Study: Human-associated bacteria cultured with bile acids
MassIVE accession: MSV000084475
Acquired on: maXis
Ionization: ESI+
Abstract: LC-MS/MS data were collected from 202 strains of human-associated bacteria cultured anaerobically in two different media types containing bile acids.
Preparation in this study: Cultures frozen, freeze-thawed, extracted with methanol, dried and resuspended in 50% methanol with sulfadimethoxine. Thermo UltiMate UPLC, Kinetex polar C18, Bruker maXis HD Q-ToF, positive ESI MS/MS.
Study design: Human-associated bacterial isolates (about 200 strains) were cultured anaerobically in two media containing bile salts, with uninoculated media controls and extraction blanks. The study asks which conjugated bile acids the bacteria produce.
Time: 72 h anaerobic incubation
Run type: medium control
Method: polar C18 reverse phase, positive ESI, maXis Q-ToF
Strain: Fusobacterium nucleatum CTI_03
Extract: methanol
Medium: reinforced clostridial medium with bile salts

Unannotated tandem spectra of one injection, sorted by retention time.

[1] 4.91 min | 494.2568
[358.1748] 7
[385.8826] 8
[411.2209] 26
[429.2285] 15
[431.2742] 11
[432.2883] 11
[438.2273] 11
[447.2418] 97
[448.2449] 28
[449.2501] 7
[451.2400] 7
[453.2605] 30
[465.2537] 100
[466.2508] 14
[467.2518] 14
[469.2582] 14
[483.2592] 17
[484.2668] 9

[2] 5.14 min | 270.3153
[80.9519] 9
[97.1055] 8
[114.9131] 9
[135.1127] 7
[140.9102] 7
[144.9284] 7
[147.9514] 8
[149.0144] 8
[163.0126] 8
[168.9894] 7
[174.9294] 9
[176.9386] 12
[185.0293] 7
[186.2191] 52
[187.2290] 12
[213.1463] 8
[226.2574] 13
[270.3173] 100

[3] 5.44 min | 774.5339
[101.0711] 3
[154.0985] 4
[157.0836] 6
[158.9666] 5
[215.9869] 3
[226.1574] 4
[226.9479] 11
[242.1855] 4
[324.8909] 4
[363.2214] 4
[363.9199] 4
[437.1928] 100
[438.1940] 17
[455.2034] 3
[466.8388] 4
[513.8035] 4
[550.9725] 5
[572.7991] 4

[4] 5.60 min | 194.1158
[85.0888] 9
[107.0492] 70
[110.9751] 7
[135.0432] 100
[136.0479] 14
[136.9332] 5
[137.0506] 17
[178.9974] 6
[192.0915] 5
[194.1197] 17

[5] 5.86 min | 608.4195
[135.1160] 3
[221.1586] 4
[275.2018] 3
[339.2671] 6
[357.2777] 100
[358.2825] 26
[359.2874] 6
[394.2734] 4
[412.2786] 5
[413.2377] 3
[421.2795] 3
[431.2469] 16
[432.2459] 3
[449.2579] 18
[450.2623] 9
[467.2676] 13
[468.2648] 5
[599.4066] 3

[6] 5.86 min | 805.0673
[357.2806] 3
[415.2818] 100
[416.2855] 21
[417.2893] 2
[433.2923] 17
[434.2950] 4
[608.4191] 3
[608.9217] 3

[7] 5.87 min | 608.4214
[215.1792] 3
[221.1542] 3
[247.1679] 4
[263.1981] 3
[321.2565] 3
[339.2634] 6
[357.2792] 100
[358.2825] 28
[359.2810] 4
[412.7700] 6
[413.2363] 4
[421.2799] 4
[431.2460] 12
[432.2486] 4
[449.2541] 20
[450.2592] 10
[467.2630] 12
[468.2679] 3

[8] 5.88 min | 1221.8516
[437.2642] 55
[438.2659] 9
[455.2709] 3
[823.5323] 4
[824.5430] 16
[825.5458] 12
[826.5343] 2
[829.5574] 100
[830.5622] 47
[831.5663] 12
[832.5573] 4

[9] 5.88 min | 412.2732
[95.0839] 9
[105.0685] 6
[107.0857] 7
[119.0839] 8
[181.1231] 6
[187.1475] 5
[193.1205] 5
[201.1662] 5
[216.1868] 5
[247.1657] 13
[249.1823] 5
[275.1994] 6
[276.2081] 5
[321.2576] 7
[339.2686] 5
[357.2775] 100
[358.2837] 12
[395.2185] 4

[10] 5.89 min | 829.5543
[357.2821] 3
[415.2855] 9
[416.2873] 3
[433.2950] 2
[437.1899] 19
[437.2646] 100
[438.2057] 5
[438.2665] 26
[439.2727] 5
[455.2744] 3
[456.2780] 3
[829.5652] 7

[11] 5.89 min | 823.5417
[147.1188] 4
[303.1008] 3
[415.2870] 5
[416.2915] 4
[431.2535] 19
[432.2581] 9
[437.1909] 8
[437.2648] 37
[449.2601] 7
[467.2733] 7
[574.2310] 4
[609.8787] 5
[620.8817] 4
[627.4011] 8
[627.9019] 10
[628.4084] 5
[628.8984] 8
[823.5394] 100

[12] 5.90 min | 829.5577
[415.2836] 8
[416.2809] 3
[437.1917] 22
[437.2637] 100
[438.1960] 7
[438.2680] 27
[439.2700] 4
[757.5073] 2
[829.5612] 9

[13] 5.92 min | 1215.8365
[431.2608] 4
[437.2642] 23
[438.2699] 3
[449.2587] 3
[823.5382] 100
[824.5435] 52
[825.5400] 13
[826.5439] 3
[827.5455] 2
[829.5577] 44
[830.5572] 14

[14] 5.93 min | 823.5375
[311.1865] 6
[357.1846] 6
[357.2783] 12
[415.2816] 37
[431.2504] 29
[432.2528] 7
[437.1989] 25
[437.2628] 95
[449.2560] 54
[450.2646] 18
[467.2672] 63
[609.3830] 8
[612.3883] 8
[627.3955] 23
[627.8976] 22
[628.3963] 11
[821.5285] 7
[823.5398] 100

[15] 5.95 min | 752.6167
[144.0031] 9
[208.9792] 8
[357.2852] 7
[359.2602] 8
[360.3240] 82
[361.3197] 13
[385.1725] 8
[415.2833] 100
[416.1884] 12
[416.2864] 46
[417.2863] 11
[418.2837] 8
[433.2856] 17
[437.2622] 11
[500.2289] 9
[548.2327] 11
[601.1858] 8
[605.3716] 9

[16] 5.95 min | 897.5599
[158.9621] 6
[226.9457] 6
[415.2637] 7
[433.3120] 7
[437.2603] 15
[438.2761] 9
[453.2102] 7
[500.2621] 7
[501.2530] 10
[502.2776] 6
[609.2508] 7
[729.3218] 6
[834.5127] 8
[851.5441] 100
[852.5378] 62
[853.4855] 6
[853.5390] 6
[854.5333] 8

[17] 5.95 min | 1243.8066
[104.1101] 6
[415.2724] 8
[823.5579] 5
[829.5459] 6
[833.5381] 5
[845.5220] 5
[847.5299] 9
[848.5346] 16
[849.0342] 9
[849.5546] 5
[851.5414] 100
[852.0409] 9
[852.5456] 37
[853.5475] 12
[961.0100] 5
[1053.1805] 6
[1220.9844] 7
[1239.8258] 7

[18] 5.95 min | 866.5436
[80.9451] 4
[201.1675] 6
[415.2926] 4
[437.2659] 34
[438.2594] 12
[473.1859] 6
[473.2421] 100
[474.2422] 25
[475.2353] 27
[475.7923] 11
[476.0875] 5
[476.2503] 13
[637.2112] 5
[684.2081] 5
[701.4693] 8
[815.1305] 6
[825.5797] 4
[843.5069] 4

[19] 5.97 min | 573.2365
[178.0995] 5
[178.9926] 6
[186.9104] 6
[408.9341] 5
[414.2342] 6
[415.2987] 7
[431.2305] 6
[433.2967] 5
[437.1908] 10
[437.2629] 100
[438.2640] 25
[453.2250] 6
[455.2791] 8
[471.1787] 7
[505.2515] 33
[527.1710] 5
[547.1859] 6
[573.2396] 15

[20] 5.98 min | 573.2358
[123.0418] 5
[149.1311] 6
[168.1496] 6
[197.9969] 6
[261.0247] 8
[310.9341] 6
[316.9034] 6
[357.2824] 5
[369.8311] 5
[414.2338] 5
[433.1893] 6
[437.1792] 6
[437.2635] 100
[438.2616] 39
[468.2757] 7
[505.2619] 11
[506.2588] 11
[514.1363] 7

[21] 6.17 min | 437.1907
[80.9488] 9
[90.9804] 8
[95.0846] 8
[121.0326] 11
[135.1167] 7
[145.0983] 7
[162.0753] 8
[175.0273] 9
[177.0882] 10
[185.9951] 7
[198.9535] 6
[228.0985] 6
[258.9712] 9
[303.1873] 7
[304.3139] 7
[319.1971] 10
[403.1607] 7
[437.1920] 100

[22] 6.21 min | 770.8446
[158.9641] 17
[162.9092] 8
[200.9594] 15
[210.9194] 8
[226.9527] 27
[294.9351] 10
[336.9094] 5
[367.1611] 6
[380.8535] 8
[420.9049] 5
[430.9171] 5
[434.8591] 5
[437.1942] 100
[438.2002] 13
[456.8818] 7
[570.0525] 5
[600.9923] 5
[735.0390] 5

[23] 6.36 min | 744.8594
[128.9533] 14
[150.0873] 10
[158.9643] 23
[174.9566] 10
[200.9504] 100
[226.9522] 30
[232.9089] 13
[268.9422] 14
[303.1888] 14
[321.8654] 12
[390.8982] 11
[404.2250] 9
[404.8395] 11
[404.9207] 10
[452.8316] 13
[472.9052] 13
[479.2200] 19
[511.2527] 9

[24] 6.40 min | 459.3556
[95.0166] 5
[120.9894] 5
[133.1016] 7
[158.9719] 6
[165.0901] 4
[183.0219] 6
[183.1362] 7
[184.8885] 14
[185.8990] 9
[195.0938] 4
[248.2102] 4
[252.8722] 8
[288.9739] 5
[311.2986] 6
[322.9861] 4
[403.2839] 6
[459.3548] 100

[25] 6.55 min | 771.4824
[158.9644] 8
[174.9534] 7
[212.9363] 8
[226.9512] 86
[294.8611] 13
[362.8503] 12
[362.9251] 13
[385.3292] 9
[430.9082] 11
[431.1104] 11
[436.3034] 12
[437.1923] 100
[438.1918] 33
[439.1980] 13
[504.8523] 8
[592.0262] 8
[634.9421] 9
[660.9218] 8

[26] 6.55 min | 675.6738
[128.9536] 26
[160.9750] 7
[174.9912] 8
[187.0411] 8
[200.9521] 100
[242.9350] 8
[264.9262] 6
[303.3050] 15
[335.1264] 7
[336.9214] 35
[338.3438] 21
[339.3433] 17
[360.3123] 8
[388.2907] 8
[472.8936] 6
[539.1837] 7
[559.4271] 6
[672.4185] 6

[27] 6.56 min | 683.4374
[119.0847] 7
[126.0616] 11
[166.0607] 5
[201.1933] 6
[256.2688] 6
[294.8570] 7
[346.2661] 8
[347.7825] 5
[356.2783] 7
[366.8996] 7
[411.0887] 5
[547.3582] 6
[551.8218] 7
[563.2936] 7
[577.0059] 6
[673.4307] 6
[679.4529] 6
[683.4341] 100

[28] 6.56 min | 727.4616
[80.9474] 8
[90.9808] 8
[128.9532] 10
[184.0729] 10
[184.8874] 8
[200.9458] 7
[244.8500] 8
[264.9142] 14
[274.0052] 9
[320.8603] 26
[401.2158] 9
[405.1901] 7
[441.2139] 9
[589.3085] 10
[608.7950] 10
[708.3108] 8
[725.4783] 11
[727.4619] 100

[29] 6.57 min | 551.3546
[83.0580] 8
[129.1462] 6
[140.0670] 6
[158.9660] 10
[230.9816] 8
[262.9120] 6
[274.1277] 6
[279.1592] 7
[282.2785] 9
[320.1888] 8
[345.2346] 11
[365.2090] 6
[381.2293] 6
[385.1335] 8
[437.2702] 6
[455.2116] 7
[465.2431] 6
[551.3546] 100

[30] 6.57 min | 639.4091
[90.9729] 13
[158.9650] 16
[185.8883] 8
[186.0914] 10
[211.0541] 8
[226.1766] 10
[226.9498] 8
[252.8710] 14
[254.9813] 8
[307.8935] 8
[311.2209] 8
[348.7876] 15
[391.2177] 9
[438.2689] 11
[614.9892] 10
[630.0803] 9
[635.4510] 8
[639.4139] 100

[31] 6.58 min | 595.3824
[104.0670] 7
[170.0917] 8
[174.0821] 7
[186.9941] 10
[200.9558] 13
[213.0641] 10
[226.9500] 9
[252.8762] 23
[258.1549] 8
[320.8676] 14
[325.0607] 7
[326.3101] 9
[347.7804] 7
[388.8553] 13
[431.1477] 7
[486.9748] 8
[593.3964] 14
[595.3824] 100

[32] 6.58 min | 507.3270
[93.0308] 12
[121.0262] 7
[121.0985] 8
[128.9490] 8
[143.0617] 9
[184.8954] 11
[218.0738] 7
[243.1167] 7
[245.0820] 11
[277.1464] 9
[310.1317] 11
[323.2205] 9
[347.2975] 10
[377.0933] 8
[441.2053] 9
[460.3617] 8
[505.3228] 10
[507.3288] 100

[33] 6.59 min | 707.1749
[120.9884] 15
[128.9598] 9
[184.0701] 13
[200.9488] 25
[226.9461] 39
[227.9628] 9
[268.8647] 14
[281.1015] 12
[308.0129] 8
[308.1066] 9
[310.8409] 11
[311.1108] 9
[463.1707] 10
[503.9392] 9
[602.8123] 11
[644.9031] 9
[705.5548] 8
[707.1682] 100

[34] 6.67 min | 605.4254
[125.0924] 7
[128.0732] 7
[128.9543] 12
[200.9512] 100
[226.9503] 14
[295.0135] 9
[302.8607] 10
[317.1982] 7
[320.8852] 9
[333.1434] 7
[336.9285] 18
[367.1661] 8
[413.1331] 8
[445.7724] 9
[462.0189] 8
[521.2368] 9
[603.3395] 7
[605.4257] 44

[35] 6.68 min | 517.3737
[175.0289] 4
[240.2290] 11
[252.8844] 7
[254.8727] 6
[255.0668] 4
[256.2596] 6
[264.8751] 7
[264.9301] 7
[265.0217] 4
[284.2918] 12
[289.0190] 6
[378.2479] 7
[425.2897] 5
[430.2388] 5
[456.2259] 9
[514.4380] 5
[515.3834] 14
[517.3713] 100

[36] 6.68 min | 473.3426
[90.9772] 8
[146.8787] 4
[162.9091] 5
[181.1203] 5
[185.1677] 6
[200.9511] 41
[204.0415] 5
[231.2484] 7
[252.8795] 6
[299.2766] 7
[359.2227] 5
[396.3097] 6
[412.1522] 6
[415.3076] 8
[431.2713] 6
[442.2082] 6
[471.2565] 4
[473.3410] 100

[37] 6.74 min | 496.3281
[83.0595] 6
[90.9769] 53
[107.9692] 11
[133.0983] 8
[158.9627] 100
[191.1391] 7
[210.0463] 11
[212.2390] 6
[214.2159] 7
[226.9500] 98
[252.8739] 6
[347.2523] 7
[403.8098] 6
[429.2509] 7
[433.0646] 11
[433.1899] 6
[454.3028] 9
[496.3305] 47

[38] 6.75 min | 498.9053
[83.0587] 15
[90.9761] 78
[123.0793] 10
[127.0509] 10
[158.9649] 100
[184.8922] 23
[226.9514] 69
[240.2344] 12
[240.2734] 15
[252.8795] 9
[296.9066] 9
[454.2599] 11
[458.3683] 12
[479.2381] 9
[496.2600] 13
[496.3313] 63
[496.8293] 17
[497.2780] 12

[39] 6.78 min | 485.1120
[90.9741] 4
[109.1266] 7
[137.0546] 7
[156.9892] 7
[161.1298] 5
[200.2063] 5
[227.2020] 5
[228.2295] 6
[228.9656] 4
[238.9841] 5
[240.2345] 8
[274.2686] 6
[283.2591] 7
[301.0547] 5
[311.2961] 5
[437.2766] 30
[455.2737] 5
[485.1133] 100

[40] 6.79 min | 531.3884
[90.9765] 11
[135.1171] 5
[158.9646] 15
[200.9565] 5
[216.9424] 4
[226.9487] 11
[228.2226] 4
[242.2552] 5
[283.2633] 11
[284.1337] 7
[284.2691] 10
[302.8601] 8
[328.2132] 7
[425.1974] 6
[429.2374] 4
[431.3663] 7
[528.4847] 4
[531.3850] 100

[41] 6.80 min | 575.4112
[123.0397] 6
[124.1215] 6
[200.9553] 15
[215.0315] 8
[237.1485] 8
[242.9337] 6
[312.8372] 7
[361.1122] 5
[371.1639] 6
[417.2159] 7
[437.1964] 20
[497.3284] 6
[517.3503] 7
[531.8865] 6
[536.9871] 5
[544.2694] 7
[573.4294] 10
[575.4107] 100

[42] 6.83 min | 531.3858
[104.0700] 7
[158.9630] 9
[190.9198] 5
[200.9507] 12
[256.9207] 4
[283.2614] 44
[284.2657] 8
[284.8052] 4
[336.9197] 4
[352.0021] 6
[429.1966] 4
[429.2268] 4
[433.3137] 6
[447.1849] 5
[461.3612] 5
[514.3461] 5
[529.3443] 4
[531.3857] 100

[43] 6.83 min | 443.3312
[75.0443] 7
[90.9753] 7
[107.9661] 4
[128.9537] 7
[150.0936] 6
[178.9775] 5
[313.1431] 8
[329.2448] 6
[375.3073] 6
[402.1730] 7
[425.1453] 5
[440.2022] 4
[440.4236] 5
[441.3679] 4
[443.3354] 100

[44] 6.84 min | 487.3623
[80.9474] 8
[158.9633] 4
[171.1004] 3
[173.1281] 3
[184.8888] 4
[200.2052] 4
[216.9174] 3
[227.2104] 4
[240.2264] 4
[349.1606] 6
[371.2371] 3
[444.7378] 4
[449.2513] 3
[472.2927] 5
[485.1174] 11
[485.2940] 3
[485.3666] 8
[487.3621] 100

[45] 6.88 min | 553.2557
[80.9461] 2
[90.9760] 6
[193.0814] 2
[195.1022] 2
[200.9541] 4
[207.1007] 1
[226.9532] 3
[240.9429] 1
[246.0865] 2
[277.1426] 1
[345.2546] 2
[419.1872] 13
[420.1815] 1
[437.2131] 2
[550.6405] 3
[551.3530] 2
[551.6364] 4
[553.2565] 100

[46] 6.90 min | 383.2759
[165.0502] 6
[184.1699] 7
[195.1001] 5
[201.1174] 6
[223.2057] 7
[237.0827] 5
[270.2838] 7
[369.2810] 3
[381.2568] 5
[381.3351] 6
[383.2768] 100

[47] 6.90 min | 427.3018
[90.9766] 70
[137.0554] 5
[158.9632] 75
[184.8883] 10
[188.1611] 6
[189.0145] 10
[226.9492] 28
[255.0760] 6
[294.9317] 7
[301.1422] 6
[302.1420] 6
[308.1023] 6
[319.1501] 6
[350.1661] 5
[357.1472] 5
[361.2925] 8
[425.2854] 11
[427.3035] 100

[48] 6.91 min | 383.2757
[107.0840] 7
[109.1027] 15
[184.8865] 8
[235.1267] 5
[281.1414] 9
[312.3134] 9
[365.0902] 7
[381.1366] 9
[383.2789] 100

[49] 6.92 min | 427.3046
[90.9756] 100
[128.1119] 8
[128.9550] 6
[133.0996] 6
[158.9624] 92
[167.1024] 7
[171.0014] 8
[184.8902] 7
[207.0252] 6
[226.9500] 27
[279.2649] 6
[315.1307] 6
[358.1478] 14
[358.2248] 6
[361.2373] 8
[404.9948] 6
[425.2878] 35
[427.3039] 61

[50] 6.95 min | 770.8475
[158.9662] 16
[200.9523] 17
[226.9509] 100
[228.9542] 7
[280.8712] 5
[294.8638] 5
[294.9413] 10
[302.8987] 5
[305.2146] 5
[322.8359] 7
[336.9241] 7
[362.8496] 6
[362.9204] 21
[430.9130] 8
[437.1897] 11
[461.2759] 5
[611.5165] 5
[768.5223] 7

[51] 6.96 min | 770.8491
[90.9762] 7
[122.9795] 5
[158.9629] 30
[172.1204] 4
[191.0626] 4
[226.9506] 100
[227.9496] 9
[230.1261] 4
[268.9489] 6
[294.8599] 5
[362.9205] 16
[380.2512] 5
[409.2300] 4
[436.8801] 5
[437.1960] 7
[582.1450] 5
[638.8525] 4
[698.7254] 4

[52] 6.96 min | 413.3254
[83.0587] 6
[90.9757] 7
[120.0899] 7
[132.9896] 12
[135.0791] 9
[150.0878] 10
[158.9595] 9
[184.8896] 6
[186.9619] 9
[315.0986] 6
[357.1398] 4
[358.1494] 7
[370.9906] 9
[372.2503] 7
[373.0210] 7
[375.0076] 4
[413.3233] 100

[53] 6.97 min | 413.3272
[76.0756] 9
[82.9447] 11
[95.0865] 11
[117.0732] 10
[118.9722] 10
[119.0851] 6
[128.0717] 7
[128.9550] 11
[148.9828] 9
[160.0755] 10
[286.0788] 9
[289.2699] 6
[290.2617] 7
[297.1302] 11
[343.2122] 6
[351.2135] 7
[370.3917] 5
[413.3224] 100

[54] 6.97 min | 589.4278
[130.1613] 5
[184.8873] 12
[200.9541] 6
[206.9340] 6
[216.9206] 6
[226.9551] 7
[252.8757] 32
[253.8786] 6
[316.9781] 7
[317.2133] 10
[320.8654] 17
[411.2669] 6
[456.8390] 6
[519.9531] 7
[533.3628] 6
[586.4538] 8
[587.5143] 7
[589.4293] 100

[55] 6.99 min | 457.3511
[97.1018] 3
[151.1492] 4
[154.9706] 5
[184.8884] 32
[184.9790] 3
[186.8884] 4
[213.2010] 4
[230.0657] 4
[252.8734] 6
[256.2647] 5
[262.1348] 3
[274.9108] 4
[346.7945] 3
[414.9781] 4
[443.3387] 4
[454.2622] 4
[455.2745] 6
[457.3483] 100

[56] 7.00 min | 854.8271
[158.9651] 13
[174.9539] 21
[200.9516] 43
[226.9554] 20
[242.9407] 22
[310.9249] 83
[320.8725] 10
[336.9256] 9
[374.9011] 8
[378.9146] 100
[420.8914] 11
[446.9063] 59
[454.2381] 9
[514.8896] 33
[582.8726] 28
[585.1605] 8
[650.8634] 13
[666.8909] 8

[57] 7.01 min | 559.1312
[80.9488] 8
[90.9768] 18
[158.9619] 12
[183.0685] 3
[184.8884] 3
[200.9539] 8
[216.9229] 9
[226.9496] 3
[279.1917] 3
[283.2629] 5
[284.8149] 4
[288.1572] 3
[311.2967] 9
[312.2983] 5
[357.1513] 6
[358.1573] 4
[373.3405] 3
[559.1293] 100

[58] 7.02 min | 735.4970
[83.0601] 100
[84.0643] 17
[90.9753] 23
[128.9572] 17
[137.1052] 12
[158.9652] 23
[200.9519] 20
[226.8842] 11
[226.9518] 75
[242.9406] 12
[252.8785] 12
[336.9243] 19
[347.2874] 11
[352.9259] 13
[430.9150] 12
[599.5146] 11
[673.4951] 27
[676.3972] 14

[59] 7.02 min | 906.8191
[123.0420] 10
[140.0711] 9
[158.9689] 11
[200.9529] 39
[226.9501] 100
[278.1479] 9
[294.9470] 15
[301.2090] 9
[336.9176] 8
[362.9267] 56
[378.9301] 8
[430.9103] 51
[453.2446] 11
[566.8990] 14
[567.8529] 9
[598.8730] 9
[608.8682] 8
[903.4885] 11
